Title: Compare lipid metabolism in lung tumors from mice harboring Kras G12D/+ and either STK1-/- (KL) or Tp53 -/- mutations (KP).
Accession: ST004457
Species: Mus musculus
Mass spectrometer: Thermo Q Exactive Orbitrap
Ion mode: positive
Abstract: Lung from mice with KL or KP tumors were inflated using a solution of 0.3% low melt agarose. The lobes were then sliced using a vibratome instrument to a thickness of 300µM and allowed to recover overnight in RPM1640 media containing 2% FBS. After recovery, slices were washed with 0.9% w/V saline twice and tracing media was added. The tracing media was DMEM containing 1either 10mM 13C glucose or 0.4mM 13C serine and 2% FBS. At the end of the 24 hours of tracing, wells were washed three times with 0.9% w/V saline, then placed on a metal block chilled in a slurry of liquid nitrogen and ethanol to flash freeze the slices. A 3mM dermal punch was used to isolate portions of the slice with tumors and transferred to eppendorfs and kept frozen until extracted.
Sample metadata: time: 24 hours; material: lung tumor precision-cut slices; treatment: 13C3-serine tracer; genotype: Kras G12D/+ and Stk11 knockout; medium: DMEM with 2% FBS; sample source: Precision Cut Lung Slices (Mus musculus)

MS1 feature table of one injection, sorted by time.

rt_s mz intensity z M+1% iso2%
714 767.532 3.5e6 - - -
714 623.502 1.8e6 - - -
714 816.590 1.1e6 - - -
714 1480.075 3.5e6 1 113 -
714 1460.067 1.4e6 - - -
715 1480.034 4.1e6 1 95 66
715 772.528 2.5e6 1 53 -
716 575.480 1.2e6 - - -
716 1384.109 1.0e6 - - -
716 1456.037 5.8e6 1 99 64
716 575.503 5.7e6 1 34 -
716 599.503 3.8e6 1 40 -
716 1448.065 2.8e6 1 80 -
716 1472.067 2.3e6 1 103 -
716 770.569 1.5e6 - - -
716 1409.078 1.1e6 - - -
717 1432.036 3.6e6 1 85 54
717 648.496 3.0e6 1 54 -
717 738.505 2.5e6 1 52 -
717 1504.035 2.1e6 - - -
717 794.569 1.1e6 - - -
717 708.599 9.8e5 - - -
717 1642.170 9.1e5 - - -
717 1548.097 6.7e6 1 102 -
717 1424.106 2.7e6 1 103 -
717 842.626 2.7e6 1 51 -
717 754.574 2.5e6 1 56 -
717 1573.102 2.2e6 - - -
717 762.504 1.7e6 - - -
717 882.601 1.7e6 1 73 -
717 800.579 1.7e6 - - -
717 1459.047 1.4e6 - - -
717 1433.078 8.9e5 - - -
718 698.511 3.2e6 1 42 -
718 1509.162 2.2e6 1 106 -
718 1506.048 2.0e6 1 75 -
718 1487.088 1.8e6 - - -
718 1598.116 1.4e6 1 85 -
718 1438.123 1.3e6 1 95 -
718 1640.161 1.1e6 - - -
718 714.541 1.1e6 - - -
718 1530.052 1.1e6 - - -
718 1531.096 9.2e5 - - -
718 1528.130 6.1e6 1 100 -
718 730.538 2.7e6 - - -
718 1641.167 2.2e6 - - -
718 768.584 1.5e6 - - -
718 650.511 1.3e6 - - -
719 1615.151 6.9e6 1 155 -
719 1474.123 5.0e6 1 107 -
719 830.567 4.4e6 1 42 -
719 718.564 3.3e6 - - -
719 771.572 7.9e5 - - -
719 742.574 4.0e6 1 45 -
719 1462.083 1.9e6 1 86 -
719 1486.084 1.4e6 - - -
719 1559.177 1.4e6 - - -
719 710.512 1.4e6 - - -
719 750.596 1.3e6 - - -
719 730.574 1.2e6 1 48 -
720 1550.108 5.4e6 1 64 -
720 704.578 3.6e6 - - -
720 1574.110 3.3e6 1 94 54
720 1498.125 2.2e6 1 134 -
720 1454.108 8.0e5 - - -
720 859.652 7.7e5 - - -
721 1526.104 4.3e6 1 60 -
721 704.522 3.2e6 1 58 -
721 754.536 2.5e6 1 69 -
721 791.561 1.4e6 - - -
721 1535.177 1.1e6 - - -
721 793.568 9.8e5 - - -
721 752.728 7.5e5 - - -
721 1434.085 7.4e5 - - -
721 709.554 6.8e6 1 41 -
721 749.578 5.3e6 - - -
721 820.738 4.4e6 1 49 14
721 920.769 3.4e6 1 57 -
721 719.605 3.2e6 1 60 -
721 1508.062 1.9e6 1 88 62
721 896.770 1.9e6 1 55 -
721 768.589 1.5e6 - - -
721 1462.122 1.5e6 1 92 -
721 1557.158 1.4e6 - - -
721 812.543 1.3e6 - - -
721 840.575 1.2e6 - - -
721 523.600 1.2e6 - - -
721 970.785 1.1e6 - - -
721 994.785 1.1e6 1 95 -
721 738.540 9.5e5 - - -
721 812.615 8.2e5 - - -
721 894.753 6.6e5 - - -
722 625.519 1.9e6 1 54 -
722 1513.102 1.7e6 - - -
722 1483.052 1.6e6 1 65 -
722 1532.067 1.2e6 1 89 -
722 728.521 1.1e6 - - -
722 577.519 8.7e5 - - -
722 1476.135 6.3e6 1 88 -
722 522.597 2.1e6 - - -
722 846.754 1.8e6 - - -
722 1432.074 1.6e6 - - -
722 601.519 1.6e6 1 55 -
722 788.520 1.4e6 - - -
722 1456.074 1.1e6 - - -
722 815.992 9.3e5 - - -
723 1503.154 5.4e6 - - -
723 858.600 4.3e6 1 57 24
723 740.555 2.4e6 1 51 -
723 774.543 1.9e6 1 58 -
723 1523.126 1.8e6 - - -
723 1598.152 1.7e6 1 100 -
723 812.654 1.6e6 - - -
723 780.589 1.5e6 - - -
723 1434.125 1.5e6 1 134 -
723 1571.170 1.5e6 - - -
723 1335.850 1.2e6 - - -
723 1537.141 1.2e6 - - -
723 836.543 7.7e5 - - -
723 531.462 7.5e5 - - -
723 721.613 5.9e5 - - -
723 1574.154 4.3e6 1 96 48
723 1509.145 3.2e6 - - -
723 1548.139 2.9e6 1 103 -
723 1426.117 1.7e6 1 96 -
723 1580.145 1.6e6 1 61 -
723 657.235 1.6e6 - - -
723 778.538 1.1e6 - - -
723 1460.099 1.0e6 - - -
723 705.561 7.7e5 - - -
724 1476.096 5.9e6 1 90 -
724 1408.073 4.4e6 1 81 40
724 1450.082 2.1e6 1 54 -
724 1484.145 8.1e5 - - -
724 1465.169 4.5e6 1 71 35
724 1440.100 4.1e6 1 104 41
727 610.183 1.1e6 - - -
728 676.528 1.3e6 - - -
729 1507.149 3.2e6 - - -
729 1426.085 2.9e6 1 92 -
729 1496.048 2.5e6 1 94 -
729 607.508 1.1e6 - - -
729 1438.121 1.7e6 - - -
730 1472.049 6.6e6 1 100 78
730 704.558 3.9e6 1 40 -
730 794.624 1.7e6 - - -
730 832.584 1.7e6 - - -
730 1560.171 1.2e6 - - -
731 755.541 2.2e6 - - -
731 1506.089 1.4e6 1 81 -
732 816.589 3.9e6 - - -
732 817.593 3.3e6 - - -
732 583.508 3.1e6 1 53 -
732 754.538 2.3e6 - - -
732 1440.137 2.3e6 - - -
732 1498.059 2.0e6 1 80 -
732 730.538 1.6e6 - - -
732 757.622 5.8e6 1 36 -
732 1434.089 5.2e6 1 91 58
732 553.568 4.1e6 1 39 -
732 1536.173 2.0e6 1 83 -
732 1550.153 2.0e6 1 96 -
733 571.578 2.9e6 - - -
733 746.509 2.5e6 1 43 -
733 1424.047 2.3e6 1 115 70
733 1451.063 3.0e6 - - -
733 822.601 2.4e6 - - -
734 1466.155 1.6e6 - - -
734 1534.119 3.7e6 1 84 -
734 1578.184 1.9e6 1 108 -
735 722.512 1.4e6 - - -
735 585.524 1.4e6 - - -
735 546.524 8.3e5 - - -
735 1443.061 1.9e6 - - -
735 1445.075 1.8e6 1 48 -
735 798.541 1.5e6 - - -
735 1427.065 1.4e6 - - -
735 823.604 1.3e6 - - -
736 1525.179 2.6e6 - - -
736 1466.061 9.6e5 - - -
736 577.490 8.4e5 - - -
736 1452.103 4.1e6 1 102 54
736 1476.075 2.6e6 1 67 -
736 609.524 1.3e6 - - -
736 1437.071 1.1e6 - - -
737 1566.146 2.2e6 1 119 -
737 1444.071 2.0e6 - - -
737 1501.085 1.2e6 - - -
737 577.507 6.8e5 - - -
737 1468.074 3.1e6 1 61 37
737 772.524 1.7e6 1 59 -
738 556.493 3.7e6 - - -
738 1442.060 2.5e6 - - -
738 704.524 1.5e6 - - -
738 688.527 1.3e6 - - -
738 781.557 7.3e5 - - -
738 521.456 6.6e6 1 41 13
738 577.519 3.3e6 1 51 -
738 730.574 1.3e6 1 69 -
738 765.525 1.2e6 - - -
